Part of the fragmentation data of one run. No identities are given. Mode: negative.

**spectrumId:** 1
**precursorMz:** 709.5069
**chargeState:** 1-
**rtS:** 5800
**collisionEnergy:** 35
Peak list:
mz 659.595 intensity 100

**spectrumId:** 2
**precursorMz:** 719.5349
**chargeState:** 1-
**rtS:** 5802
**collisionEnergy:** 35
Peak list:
mz 659.612 intensity 100
mz 660.578 intensity 8

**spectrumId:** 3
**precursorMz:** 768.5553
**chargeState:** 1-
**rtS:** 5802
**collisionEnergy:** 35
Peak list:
mz 305.266 intensity 100
mz 283.328 intensity 42
mz 480.308 intensity 18
mz 307.290 intensity 12
mz 700.528 intensity 8

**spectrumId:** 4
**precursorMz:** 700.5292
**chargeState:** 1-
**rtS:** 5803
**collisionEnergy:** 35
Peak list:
mz 281.291 intensity 100
mz 436.452 intensity 25
mz 654.491 intensity 9
mz 279.299 intensity 5
mz 418.434 intensity 3

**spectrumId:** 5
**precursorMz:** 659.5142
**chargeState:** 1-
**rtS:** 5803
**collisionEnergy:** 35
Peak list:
mz 421.428 intensity 100
mz 588.599 intensity 76
mz 642.227 intensity 31
mz 570.616 intensity 31
mz 605.115 intensity 20
mz 623.383 intensity 17
mz 584.758 intensity 16
mz 545.919 intensity 14
mz 213.233 intensity 14
mz 579.488 intensity 14
mz 449.378 intensity 13
mz 405.059 intensity 7
mz 332.159 intensity 6
mz 369.039 intensity 6
mz 435.792 intensity 6
mz 613.236 intensity 5
mz 500.737 intensity 5
mz 644.310 intensity 5

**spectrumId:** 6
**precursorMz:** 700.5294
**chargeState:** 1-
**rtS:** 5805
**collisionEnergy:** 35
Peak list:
mz 281.259 intensity 100
mz 436.429 intensity 19
mz 654.536 intensity 9

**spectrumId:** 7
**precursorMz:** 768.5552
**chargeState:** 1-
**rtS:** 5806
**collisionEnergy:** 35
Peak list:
mz 305.297 intensity 100
mz 283.337 intensity 40
mz 306.277 intensity 30
mz 480.576 intensity 17
mz 284.270 intensity 12
mz 701.697 intensity 9
mz 481.480 intensity 7
mz 751.442 intensity 4
mz 479.711 intensity 3

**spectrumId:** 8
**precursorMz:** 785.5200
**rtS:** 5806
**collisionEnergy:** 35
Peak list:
mz 454.183 intensity 100
mz 697.420 intensity 88
mz 455.223 intensity 59
mz 698.500 intensity 51
mz 749.553 intensity 20
mz 417.416 intensity 10
mz 748.521 intensity 9
mz 418.374 intensity 5
mz 415.352 intensity 5
mz 419.271 intensity 5
mz 281.292 intensity 3

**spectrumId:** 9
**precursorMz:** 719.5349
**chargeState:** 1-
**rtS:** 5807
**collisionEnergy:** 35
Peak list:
mz 660.633 intensity 100
mz 661.640 intensity 61
mz 659.739 intensity 9

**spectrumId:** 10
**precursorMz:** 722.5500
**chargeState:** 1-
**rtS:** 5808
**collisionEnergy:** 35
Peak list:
mz 661.595 intensity 100
mz 662.597 intensity 27

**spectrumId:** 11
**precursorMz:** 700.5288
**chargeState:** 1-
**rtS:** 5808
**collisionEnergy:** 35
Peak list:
mz 281.293 intensity 100
mz 436.399 intensity 26
mz 654.696 intensity 7
mz 418.433 intensity 6
mz 279.316 intensity 6
mz 654.067 intensity 3

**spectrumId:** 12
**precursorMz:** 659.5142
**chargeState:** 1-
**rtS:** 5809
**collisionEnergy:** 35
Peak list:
mz 588.625 intensity 100
mz 421.484 intensity 99
mz 641.431 intensity 41
mz 449.499 intensity 41
mz 623.347 intensity 31
mz 570.618 intensity 30
mz 403.134 intensity 24
mz 613.245 intensity 16
mz 650.697 intensity 13
mz 591.262 intensity 13
mz 534.674 intensity 12
mz 642.042 intensity 11
mz 503.491 intensity 10
mz 443.162 intensity 10
mz 571.336 intensity 9
mz 485.441 intensity 8
mz 550.604 intensity 8
mz 451.128 intensity 7

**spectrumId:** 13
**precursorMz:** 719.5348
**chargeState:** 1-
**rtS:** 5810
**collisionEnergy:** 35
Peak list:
mz 660.515 intensity 100
mz 661.670 intensity 54

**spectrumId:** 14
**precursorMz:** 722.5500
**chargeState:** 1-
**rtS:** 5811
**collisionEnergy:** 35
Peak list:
mz 661.597 intensity 100
mz 662.623 intensity 25

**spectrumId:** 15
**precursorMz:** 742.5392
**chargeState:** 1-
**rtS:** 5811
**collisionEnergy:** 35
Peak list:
mz 281.278 intensity 100
mz 282.351 intensity 40
mz 279.319 intensity 22
mz 478.500 intensity 12
mz 283.320 intensity 7
mz 479.426 intensity 5
mz 284.264 intensity 5

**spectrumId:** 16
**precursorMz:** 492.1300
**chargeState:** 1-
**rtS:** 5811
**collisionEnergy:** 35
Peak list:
mz 456.218 intensity 100
mz 454.228 intensity 42
mz 455.401 intensity 18
mz 295.360 intensity 16

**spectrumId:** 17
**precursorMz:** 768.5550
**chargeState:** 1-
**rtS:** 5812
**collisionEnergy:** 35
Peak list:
mz 305.366 intensity 100
mz 306.286 intensity 33
mz 283.266 intensity 32
mz 284.324 intensity 16
mz 480.379 intensity 13
mz 307.333 intensity 11
mz 701.314 intensity 10
mz 481.414 intensity 8

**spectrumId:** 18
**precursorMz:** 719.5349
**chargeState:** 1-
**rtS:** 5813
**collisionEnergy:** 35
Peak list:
mz 660.648 intensity 100
mz 661.638 intensity 48
mz 659.884 intensity 13

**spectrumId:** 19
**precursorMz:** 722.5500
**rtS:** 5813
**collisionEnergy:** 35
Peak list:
mz 661.592 intensity 100
mz 662.683 intensity 26

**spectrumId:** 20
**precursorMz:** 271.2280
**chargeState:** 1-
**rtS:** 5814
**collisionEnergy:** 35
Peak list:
mz 253.240 intensity 100
mz 225.283 intensity 74
mz 227.089 intensity 42
mz 211.260 intensity 15
mz 255.292 intensity 9
mz 229.065 intensity 7
mz 197.218 intensity 6
mz 226.124 intensity 5
mz 200.799 intensity 5
mz 193.160 intensity 4

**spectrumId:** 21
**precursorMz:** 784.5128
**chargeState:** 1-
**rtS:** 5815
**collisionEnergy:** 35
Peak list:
mz 697.444 intensity 100
mz 698.466 intensity 48
mz 454.226 intensity 22
mz 455.223 intensity 18
mz 417.268 intensity 13
mz 281.297 intensity 7
mz 419.292 intensity 4
mz 749.489 intensity 4
mz 435.274 intensity 4
mz 415.275 intensity 4
mz 279.262 intensity 3

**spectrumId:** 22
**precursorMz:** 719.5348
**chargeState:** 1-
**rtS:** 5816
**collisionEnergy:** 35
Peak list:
mz 659.544 intensity 100

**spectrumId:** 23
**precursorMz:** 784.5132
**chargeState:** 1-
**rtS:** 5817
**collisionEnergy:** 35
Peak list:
mz 697.441 intensity 100
mz 698.508 intensity 61
mz 454.161 intensity 54
mz 455.266 intensity 34
mz 417.421 intensity 12
mz 749.570 intensity 11
mz 281.349 intensity 7
mz 415.185 intensity 7
mz 748.725 intensity 5
mz 419.410 intensity 4
mz 418.339 intensity 4

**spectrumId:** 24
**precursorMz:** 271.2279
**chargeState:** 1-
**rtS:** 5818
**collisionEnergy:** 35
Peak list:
mz 253.170 intensity 100
mz 225.136 intensity 79
mz 227.043 intensity 42
mz 234.746 intensity 17
mz 200.829 intensity 12
mz 209.217 intensity 11
mz 254.930 intensity 11
mz 256.979 intensity 10
mz 251.043 intensity 9
mz 226.253 intensity 7
mz 228.167 intensity 5
mz 166.907 intensity 5
mz 253.932 intensity 4
mz 244.063 intensity 4
mz 239.227 intensity 3

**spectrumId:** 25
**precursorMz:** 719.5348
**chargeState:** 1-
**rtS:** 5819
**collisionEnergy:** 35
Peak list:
mz 659.563 intensity 100

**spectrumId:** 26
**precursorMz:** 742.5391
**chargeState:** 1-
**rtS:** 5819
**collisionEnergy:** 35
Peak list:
mz 281.293 intensity 100
mz 279.279 intensity 18
mz 478.450 intensity 8

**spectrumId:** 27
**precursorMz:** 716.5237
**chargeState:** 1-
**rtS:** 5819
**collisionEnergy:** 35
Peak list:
mz 281.310 intensity 100
mz 253.227 intensity 96
mz 255.245 intensity 40
mz 480.356 intensity 20
mz 452.390 intensity 18
mz 679.884 intensity 3

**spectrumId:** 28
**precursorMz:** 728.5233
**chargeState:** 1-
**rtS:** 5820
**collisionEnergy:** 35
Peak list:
mz 279.348 intensity 100
mz 281.265 intensity 33
mz 466.530 intensity 18
mz 478.525 intensity 9
mz 462.342 intensity 7
mz 682.208 intensity 4
mz 254.983 intensity 3
mz 463.543 intensity 3

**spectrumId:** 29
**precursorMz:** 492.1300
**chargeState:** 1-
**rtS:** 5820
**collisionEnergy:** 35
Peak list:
mz 456.230 intensity 100
mz 454.204 intensity 44
mz 455.209 intensity 21

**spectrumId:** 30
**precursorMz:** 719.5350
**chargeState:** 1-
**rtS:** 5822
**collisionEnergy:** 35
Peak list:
mz 659.581 intensity 100

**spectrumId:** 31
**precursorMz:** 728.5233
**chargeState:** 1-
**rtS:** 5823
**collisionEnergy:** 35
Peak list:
mz 279.271 intensity 100
mz 281.212 intensity 31
mz 269.300 intensity 29
mz 267.320 intensity 21
mz 282.298 intensity 12
mz 466.351 intensity 10
mz 463.365 intensity 5
mz 478.358 intensity 3
mz 462.390 intensity 3

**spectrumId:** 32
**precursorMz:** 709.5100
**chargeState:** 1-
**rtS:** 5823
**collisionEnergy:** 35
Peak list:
mz 659.612 intensity 100

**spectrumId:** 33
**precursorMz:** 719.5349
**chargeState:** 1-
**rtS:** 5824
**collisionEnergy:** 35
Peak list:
mz 659.584 intensity 100
mz 660.544 intensity 5

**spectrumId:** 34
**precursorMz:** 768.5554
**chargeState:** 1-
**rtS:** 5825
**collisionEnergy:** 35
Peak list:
mz 305.283 intensity 100
mz 283.354 intensity 50
mz 307.335 intensity 17
mz 480.288 intensity 15
mz 281.257 intensity 8
mz 700.504 intensity 6
mz 279.280 intensity 4
mz 478.440 intensity 3

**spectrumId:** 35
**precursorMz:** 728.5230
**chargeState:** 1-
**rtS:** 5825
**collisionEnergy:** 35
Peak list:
mz 279.331 intensity 100
mz 269.265 intensity 36
mz 281.267 intensity 33
mz 267.201 intensity 30
mz 466.427 intensity 13
mz 682.676 intensity 9
mz 462.320 intensity 5
mz 463.280 intensity 4

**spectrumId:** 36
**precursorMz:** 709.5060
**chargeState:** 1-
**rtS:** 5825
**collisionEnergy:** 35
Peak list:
mz 659.677 intensity 100

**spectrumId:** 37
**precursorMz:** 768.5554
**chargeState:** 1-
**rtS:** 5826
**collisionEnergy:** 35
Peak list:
mz 305.264 intensity 100
mz 306.311 intensity 37
mz 307.287 intensity 13
mz 480.421 intensity 9
mz 701.561 intensity 8
mz 481.373 intensity 6
mz 479.270 intensity 5
mz 282.756 intensity 5
mz 751.298 intensity 4
mz 308.310 intensity 3

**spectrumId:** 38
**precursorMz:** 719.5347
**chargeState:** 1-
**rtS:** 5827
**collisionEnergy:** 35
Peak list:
mz 659.612 intensity 100
mz 660.633 intensity 5

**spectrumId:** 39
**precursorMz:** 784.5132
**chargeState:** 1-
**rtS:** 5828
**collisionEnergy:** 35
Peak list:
mz 697.448 intensity 100
mz 454.297 intensity 18
mz 417.347 intensity 14
mz 419.318 intensity 6
mz 415.339 intensity 5
mz 716.498 intensity 4
mz 748.557 intensity 3

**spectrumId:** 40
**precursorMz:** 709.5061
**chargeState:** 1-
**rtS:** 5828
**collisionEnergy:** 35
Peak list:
mz 659.570 intensity 100

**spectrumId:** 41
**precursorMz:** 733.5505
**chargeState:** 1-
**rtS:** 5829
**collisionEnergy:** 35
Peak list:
mz 673.629 intensity 100
mz 673.022 intensity 5

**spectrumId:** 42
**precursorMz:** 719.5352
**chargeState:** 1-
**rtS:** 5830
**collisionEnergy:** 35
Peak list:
mz 659.594 intensity 100
mz 660.547 intensity 5

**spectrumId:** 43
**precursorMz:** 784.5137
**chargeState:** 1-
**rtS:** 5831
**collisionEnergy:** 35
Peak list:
mz 697.549 intensity 100
mz 454.292 intensity 13
mz 417.254 intensity 13
mz 696.778 intensity 7
mz 281.299 intensity 6
mz 415.283 intensity 5
mz 419.358 intensity 5
mz 279.317 intensity 3

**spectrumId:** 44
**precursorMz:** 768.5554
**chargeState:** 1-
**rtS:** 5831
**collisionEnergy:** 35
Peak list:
mz 305.270 intensity 100
mz 283.279 intensity 47
mz 480.419 intensity 15
mz 307.334 intensity 14
mz 700.642 intensity 8
mz 478.175 intensity 3

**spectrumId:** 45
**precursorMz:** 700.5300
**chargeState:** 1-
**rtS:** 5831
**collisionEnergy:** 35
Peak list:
mz 281.268 intensity 100
mz 436.345 intensity 28
mz 418.375 intensity 4

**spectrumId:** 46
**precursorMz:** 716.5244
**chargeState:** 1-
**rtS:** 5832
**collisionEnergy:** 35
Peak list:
mz 253.206 intensity 100
mz 281.296 intensity 100
mz 255.261 intensity 46
mz 480.402 intensity 18
mz 254.272 intensity 18
mz 452.395 intensity 13
mz 284.330 intensity 5
mz 481.404 intensity 5
mz 478.342 intensity 4
mz 453.259 intensity 3
mz 256.305 intensity 3

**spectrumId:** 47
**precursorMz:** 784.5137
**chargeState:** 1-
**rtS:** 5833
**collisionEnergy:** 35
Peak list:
mz 697.431 intensity 100
mz 454.277 intensity 13
mz 417.349 intensity 12
mz 419.386 intensity 4
mz 415.232 intensity 4
mz 435.397 intensity 3
mz 748.590 intensity 3

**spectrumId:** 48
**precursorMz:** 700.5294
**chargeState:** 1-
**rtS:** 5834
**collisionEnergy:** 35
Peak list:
mz 281.288 intensity 100
mz 436.373 intensity 23
mz 418.372 intensity 7
mz 279.262 intensity 4

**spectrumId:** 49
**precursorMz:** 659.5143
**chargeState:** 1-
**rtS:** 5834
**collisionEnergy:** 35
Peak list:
mz 421.485 intensity 100
mz 588.703 intensity 72
mz 641.033 intensity 22
mz 449.523 intensity 22
mz 570.547 intensity 15
mz 623.088 intensity 15
mz 643.421 intensity 14
mz 642.742 intensity 13
mz 623.716 intensity 13
mz 641.641 intensity 12
mz 631.569 intensity 10
mz 377.321 intensity 10
mz 613.178 intensity 9
mz 420.814 intensity 8
mz 557.718 intensity 8
mz 495.339 intensity 7
mz 590.678 intensity 7
mz 547.504 intensity 7

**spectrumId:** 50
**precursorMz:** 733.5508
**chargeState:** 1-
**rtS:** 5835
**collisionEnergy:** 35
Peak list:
mz 673.702 intensity 100
mz 646.652 intensity 4
mz 645.393 intensity 4

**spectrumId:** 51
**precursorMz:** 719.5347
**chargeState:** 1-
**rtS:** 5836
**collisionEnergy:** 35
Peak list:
mz 660.545 intensity 100
mz 661.618 intensity 46

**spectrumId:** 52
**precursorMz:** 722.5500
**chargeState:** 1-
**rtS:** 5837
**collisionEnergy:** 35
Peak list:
mz 661.610 intensity 100
mz 662.620 intensity 42

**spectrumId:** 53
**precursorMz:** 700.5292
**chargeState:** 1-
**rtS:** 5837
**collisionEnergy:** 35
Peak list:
mz 436.359 intensity 100
mz 418.369 intensity 27
mz 279.165 intensity 19
mz 255.322 intensity 11
mz 654.598 intensity 10
mz 682.733 intensity 6
mz 683.668 intensity 6
mz 447.424 intensity 6
mz 280.121 intensity 4
mz 656.865 intensity 3

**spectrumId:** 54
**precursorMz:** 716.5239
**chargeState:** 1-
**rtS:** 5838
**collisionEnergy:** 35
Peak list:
mz 253.281 intensity 100
mz 281.266 intensity 89
mz 255.310 intensity 40
mz 283.329 intensity 34
mz 282.352 intensity 17
mz 480.288 intensity 14
mz 452.308 intensity 12
mz 254.268 intensity 10
mz 256.177 intensity 7
mz 478.414 intensity 4
mz 481.484 intensity 4

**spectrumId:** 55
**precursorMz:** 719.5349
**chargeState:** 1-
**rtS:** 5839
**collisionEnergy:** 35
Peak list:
mz 660.654 intensity 100
mz 661.594 intensity 51
mz 659.866 intensity 12

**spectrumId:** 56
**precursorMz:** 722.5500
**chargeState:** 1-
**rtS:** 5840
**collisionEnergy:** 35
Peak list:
mz 661.633 intensity 100
mz 662.574 intensity 29

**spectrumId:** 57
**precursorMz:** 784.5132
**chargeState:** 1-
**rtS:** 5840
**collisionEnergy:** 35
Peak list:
mz 697.448 intensity 100
mz 698.534 intensity 51
mz 454.198 intensity 32
mz 455.310 intensity 20
mz 417.299 intensity 9
mz 281.259 intensity 7
mz 749.715 intensity 6
mz 749.078 intensity 4
mz 419.428 intensity 4
mz 279.207 intensity 3

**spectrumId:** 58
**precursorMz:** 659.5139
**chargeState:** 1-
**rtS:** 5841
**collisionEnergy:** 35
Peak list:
mz 421.382 intensity 100
mz 588.530 intensity 53
mz 570.636 intensity 43
mz 449.315 intensity 16
mz 642.235 intensity 16
mz 403.258 intensity 9
mz 311.377 intensity 8
mz 590.865 intensity 7
mz 527.449 intensity 6
mz 616.148 intensity 6
mz 612.919 intensity 5
mz 641.292 intensity 5
mz 409.310 intensity 5
mz 210.152 intensity 5
mz 569.554 intensity 5
mz 600.443 intensity 4
mz 317.904 intensity 4
mz 597.700 intensity 4

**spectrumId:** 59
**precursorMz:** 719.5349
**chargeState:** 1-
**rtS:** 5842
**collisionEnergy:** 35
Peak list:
mz 659.574 intensity 100

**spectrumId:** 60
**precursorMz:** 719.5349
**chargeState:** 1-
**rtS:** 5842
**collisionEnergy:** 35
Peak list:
mz 660.569 intensity 100
mz 661.597 intensity 53

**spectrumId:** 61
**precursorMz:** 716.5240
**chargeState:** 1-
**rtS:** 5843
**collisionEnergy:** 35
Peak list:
mz 281.240 intensity 100
mz 283.347 intensity 43
mz 255.220 intensity 42
mz 452.377 intensity 19
mz 480.374 intensity 17
mz 663.568 intensity 5

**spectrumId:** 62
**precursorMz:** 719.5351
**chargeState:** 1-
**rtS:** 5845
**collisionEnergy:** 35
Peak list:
mz 659.586 intensity 100

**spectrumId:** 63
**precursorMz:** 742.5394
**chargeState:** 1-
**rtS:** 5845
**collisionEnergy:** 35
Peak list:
mz 279.224 intensity 100
mz 478.429 intensity 56
mz 283.355 intensity 49
mz 307.365 intensity 20
mz 480.446 intensity 7
mz 417.488 intensity 4

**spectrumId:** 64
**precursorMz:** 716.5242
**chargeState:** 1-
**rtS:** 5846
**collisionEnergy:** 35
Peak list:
mz 281.316 intensity 100
mz 253.288 intensity 91
mz 255.266 intensity 40
mz 480.383 intensity 19
mz 452.355 intensity 10
mz 663.568 intensity 5
mz 699.693 intensity 3

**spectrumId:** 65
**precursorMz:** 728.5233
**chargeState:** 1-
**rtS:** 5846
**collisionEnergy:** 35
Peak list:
mz 279.262 intensity 100
mz 281.280 intensity 30
mz 282.347 intensity 21
mz 466.378 intensity 13
mz 478.417 intensity 4

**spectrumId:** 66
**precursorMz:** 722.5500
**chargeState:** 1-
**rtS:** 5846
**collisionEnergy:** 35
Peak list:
mz 661.560 intensity 100
mz 662.662 intensity 28

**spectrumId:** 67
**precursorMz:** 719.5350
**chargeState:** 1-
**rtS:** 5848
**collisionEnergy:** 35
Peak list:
mz 659.587 intensity 100

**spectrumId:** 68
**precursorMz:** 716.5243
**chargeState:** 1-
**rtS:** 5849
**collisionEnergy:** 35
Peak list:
mz 281.271 intensity 100
mz 253.261 intensity 72
mz 255.314 intensity 44
mz 480.478 intensity 24
mz 452.486 intensity 12
mz 663.332 intensity 4
mz 462.401 intensity 3
mz 478.306 intensity 3

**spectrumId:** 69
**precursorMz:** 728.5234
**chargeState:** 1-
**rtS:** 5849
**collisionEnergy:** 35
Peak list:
mz 279.275 intensity 100
mz 281.352 intensity 39
mz 267.286 intensity 24
mz 466.367 intensity 13
mz 682.708 intensity 7
mz 478.424 intensity 4
mz 462.516 intensity 3

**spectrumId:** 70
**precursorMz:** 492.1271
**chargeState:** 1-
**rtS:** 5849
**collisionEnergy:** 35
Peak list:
mz 456.245 intensity 100
mz 454.230 intensity 46
mz 455.282 intensity 22

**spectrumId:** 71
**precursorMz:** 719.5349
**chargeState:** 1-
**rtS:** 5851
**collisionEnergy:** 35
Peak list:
mz 659.604 intensity 100
mz 660.596 intensity 8

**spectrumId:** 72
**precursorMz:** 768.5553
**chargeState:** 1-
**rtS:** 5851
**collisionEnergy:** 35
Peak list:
mz 305.311 intensity 100
mz 283.335 intensity 27
mz 480.384 intensity 19
mz 307.348 intensity 14
mz 281.323 intensity 10
mz 700.601 intensity 5
mz 478.332 intensity 4

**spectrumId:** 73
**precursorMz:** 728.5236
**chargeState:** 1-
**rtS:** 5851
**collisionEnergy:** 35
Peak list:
mz 279.340 intensity 100
mz 269.282 intensity 30
mz 281.351 intensity 21
mz 267.235 intensity 19
mz 282.311 intensity 14
mz 466.502 intensity 13
mz 478.403 intensity 4

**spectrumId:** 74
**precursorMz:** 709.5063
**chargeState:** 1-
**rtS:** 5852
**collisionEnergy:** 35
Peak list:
mz 659.603 intensity 100
mz 648.541 intensity 6

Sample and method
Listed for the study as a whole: food metagenome, blank sample
Mass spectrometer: LTQ-FT (Thermo Fisher Scientific)
This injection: food: Cheeses (processed); organism: food metagenome
Study: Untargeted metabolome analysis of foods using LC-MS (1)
